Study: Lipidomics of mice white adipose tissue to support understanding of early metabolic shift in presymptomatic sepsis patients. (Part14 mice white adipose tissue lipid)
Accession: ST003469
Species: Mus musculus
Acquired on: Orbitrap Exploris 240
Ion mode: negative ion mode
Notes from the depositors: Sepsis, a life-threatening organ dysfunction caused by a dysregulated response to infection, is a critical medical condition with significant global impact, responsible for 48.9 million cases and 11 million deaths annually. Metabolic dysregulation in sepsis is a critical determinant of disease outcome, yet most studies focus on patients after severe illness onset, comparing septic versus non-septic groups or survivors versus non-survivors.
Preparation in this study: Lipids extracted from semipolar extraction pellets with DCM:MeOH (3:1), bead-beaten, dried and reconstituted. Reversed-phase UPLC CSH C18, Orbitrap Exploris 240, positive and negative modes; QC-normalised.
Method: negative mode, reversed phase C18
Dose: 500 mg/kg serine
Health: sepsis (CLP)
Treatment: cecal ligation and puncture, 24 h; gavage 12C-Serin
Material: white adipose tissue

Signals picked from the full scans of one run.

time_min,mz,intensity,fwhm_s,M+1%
4.05,712.457,3.3e5,4,42
4.05,683.504,3.1e5,4,47
4.05,203.087,2.6e5,5,-
4.05,495.221,2.4e5,6,22
4.05,458.127,2.2e5,5,22
4.05,488.244,2.1e5,4,41
4.05,849.110,1.7e5,4,85
4.05,733.487,1.7e5,3,49
4.05,921.769,1.6e5,3,-
4.05,542.180,1.5e5,5,-
4.05,611.167,1.5e5,5,-
4.05,231.932,1.4e5,9,-
4.05,409.136,1.3e5,4,-
4.05,472.179,1.2e5,3,-
4.05,248.960,1.1e5,8,-
4.05,543.181,1.1e5,5,45
4.05,744.139,1.1e5,5,-
4.05,743.139,1.0e5,9,-
4.05,459.290,9.5e4,4,-
4.05,447.064,9.4e4,5,-
4.06,219.892,6.7e5,6,-
4.06,464.163,6.5e5,4,22
4.06,221.889,6.5e5,6,-
4.06,650.458,5.5e5,3,46
4.06,666.453,5.4e5,3,51
4.06,731.065,5.3e5,4,62
4.06,505.051,3.8e5,5,42
4.06,478.215,3.0e5,4,27
4.06,231.918,3.0e5,13,-
4.06,223.886,2.6e5,6,-
4.06,442.110,2.3e5,5,-
4.06,428.187,2.2e5,5,22
4.06,417.244,1.9e5,4,-
4.06,604.150,1.8e5,5,-
4.06,740.403,1.6e5,5,65
4.06,610.167,1.4e5,5,-
4.06,679.154,1.4e5,5,-
4.06,672.137,1.3e5,5,52
4.06,452.139,1.3e5,4,-
4.06,514.145,1.3e5,5,38
4.06,821.115,1.3e5,8,-
4.06,539.020,1.1e5,7,-
4.06,419.128,1.0e5,4,-
4.06,445.149,9.9e4,5,-
4.06,716.481,9.8e4,3,-
4.06,950.723,9.4e4,3,-
4.06,242.898,9.3e4,55,-
4.07,412.192,4.0e5,6,-
4.07,667.141,2.0e5,5,67
4.07,822.116,1.3e5,7,72
4.07,721.126,1.2e5,2,50
4.09,685.151,2.5e5,6,62
4.11,731.159,2.2e5,3,65
4.11,445.085,1.7e5,7,-
4.11,718.416,1.4e5,3,-
4.11,738.473,1.1e5,3,-
4.11,728.444,9.1e4,4,-
4.12,676.474,1.0e5,3,-
4.12,305.215,9.7e4,9,-
4.12,315.075,9.1e4,10,-
4.13,421.226,6.8e5,9,25
4.13,339.200,6.0e5,9,22
4.13,438.208,5.5e5,4,32
4.13,239.949,5.2e5,9,-
4.13,221.842,4.8e5,39,-
4.13,229.920,4.6e5,11,-
4.13,297.153,4.5e5,9,18
4.13,521.082,3.1e5,5,41
4.13,265.148,2.6e5,9,15
4.13,428.178,2.1e5,4,33
4.13,484.143,2.0e5,5,23
4.13,512.167,2.0e5,5,23
4.13,239.903,2.0e5,10,-
4.13,277.184,1.8e5,9,-
4.13,377.273,1.5e5,9,21
4.13,298.047,1.5e5,7,-
4.13,309.174,1.4e5,9,-
4.13,776.447,1.4e5,4,76
4.13,468.126,1.1e5,6,-
4.13,231.871,1.0e5,7,-
4.13,471.165,9.6e4,4,-
4.13,698.152,9.6e4,4,59
4.13,388.874,9.6e4,11,-
4.13,576.863,9.4e4,19,-
4.14,494.202,7.5e5,5,23
4.14,297.047,7.3e5,6,-
4.14,500.208,7.2e5,4,30
4.14,530.132,7.0e5,4,30
4.14,235.926,6.1e5,12,-
4.14,249.978,6.0e5,11,-
4.14,471.254,5.8e5,4,23
4.14,474.115,5.6e5,6,24
4.14,521.237,5.5e5,4,23
4.14,309.280,5.4e5,5,23
4.14,225.897,4.6e5,5,-
4.14,210.950,4.6e5,40,-
4.14,431.032,4.6e5,5,39
4.14,409.205,4.3e5,5,-
4.14,520.226,4.1e5,4,-
4.14,221.025,4.1e5,27,-
4.14,504.231,4.0e5,4,25
4.14,754.460,3.9e5,3,48
4.14,744.432,3.7e5,4,48
4.14,540.161,3.5e5,4,31
4.14,764.489,3.0e5,3,52
4.14,593.122,3.0e5,5,42
4.14,229.874,2.8e5,8,-
4.14,785.518,2.7e5,3,41
4.14,735.536,2.6e5,3,46
4.14,702.489,2.4e5,3,51
4.14,719.149,2.3e5,5,65
4.14,514.260,2.2e5,4,49
4.14,491.359,2.1e5,10,35
4.14,410.212,2.0e5,5,25
4.14,461.116,2.0e5,9,41
4.14,291.200,1.9e5,8,-
4.14,241.946,1.9e5,5,-
4.14,568.195,1.8e5,4,-
4.14,502.138,1.8e5,43,34
4.14,443.259,1.8e5,4,-
4.14,343.994,1.7e5,10,-
4.14,637.183,1.6e5,4,37
4.14,517.355,1.6e5,4,-
4.14,293.178,1.6e5,5,-
4.14,224.027,1.6e5,7,-
4.14,569.196,1.5e5,3,-
4.14,225.025,1.4e5,5,-
4.14,227.894,1.4e5,10,-
4.14,205.988,1.4e5,9,-
4.14,636.182,1.3e5,5,-
4.14,485.329,1.3e5,4,-
4.14,705.169,1.2e5,4,-
4.14,478.155,1.2e5,4,-
4.14,530.254,1.1e5,3,-
4.14,299.044,1.0e5,5,-
4.14,550.191,1.0e5,3,-
4.14,522.221,9.0e4,3,-
4.14,534.127,8.9e4,5,-
4.15,219.845,7.4e5,39,-
4.15,215.868,5.6e5,54,-
4.15,256.955,3.8e5,40,-
4.15,217.866,3.7e5,26,-
4.15,766.419,2.0e5,4,46
4.15,371.065,1.5e5,6,32
4.15,501.301,1.5e5,4,-
4.15,669.120,1.3e5,5,53
4.15,757.523,1.3e5,4,40
4.15,252.927,1.2e5,10,-
4.15,454.202,1.2e5,5,46
4.15,731.177,1.2e5,5,-
4.15,630.165,1.2e5,5,-
4.15,563.283,1.1e5,5,-
4.15,308.908,1.0e5,58,-
4.15,310.857,1.0e5,12,-
4.15,223.840,9.8e4,21,-
4.15,522.195,9.7e4,5,33
4.15,307.937,9.6e4,9,-
4.15,572.179,9.6e4,5,-
4.16,745.117,5.2e5,4,65
4.16,546.174,2.2e5,5,35
4.16,655.068,1.8e5,4,60
4.16,271.921,1.1e5,22,-
4.18,519.103,3.9e5,4,47
4.18,667.195,9.3e4,3,36
4.20,739.156,5.5e5,3,60
4.20,758.080,5.5e5,3,52
4.20,803.105,2.3e5,4,69
4.20,768.109,1.6e5,4,60
4.21,748.052,4.6e5,4,55
4.21,740.020,9.1e4,3,51
4.22,725.120,9.1e4,6,59
4.23,744.048,1.2e5,6,63
4.24,263.889,1.5e5,34,-
4.24,418.071,1.3e5,17,-
4.26,614.200,5.4e5,5,30
4.26,624.229,1.6e5,5,29
4.26,416.074,1.5e5,17,-
4.26,313.968,1.1e5,33,-
4.27,818.066,3.7e5,5,-
4.27,618.194,1.7e5,5,32
4.27,828.095,1.3e5,5,68
4.27,494.106,9.3e4,35,-
4.28,810.035,3.5e5,5,56
4.28,799.141,3.0e5,5,70
4.28,820.064,3.0e5,5,51
4.28,808.037,2.9e5,5,66
4.33,834.005,1.1e5,4,68
4.35,341.049,2.2e5,34,-
4.36,299.002,2.0e5,36,-
4.36,261.892,1.9e5,35,-
4.36,877.141,1.5e5,10,47
4.37,924.038,5.0e5,7,78
4.37,907.112,3.3e5,7,-
4.37,789.144,1.2e5,7,61
4.37,797.126,1.2e5,11,-
4.37,934.066,1.1e5,6,71
4.37,939.091,1.1e5,7,-
4.37,798.126,1.0e5,5,-
4.38,207.837,5.4e5,34,-
4.38,906.978,2.4e5,7,-
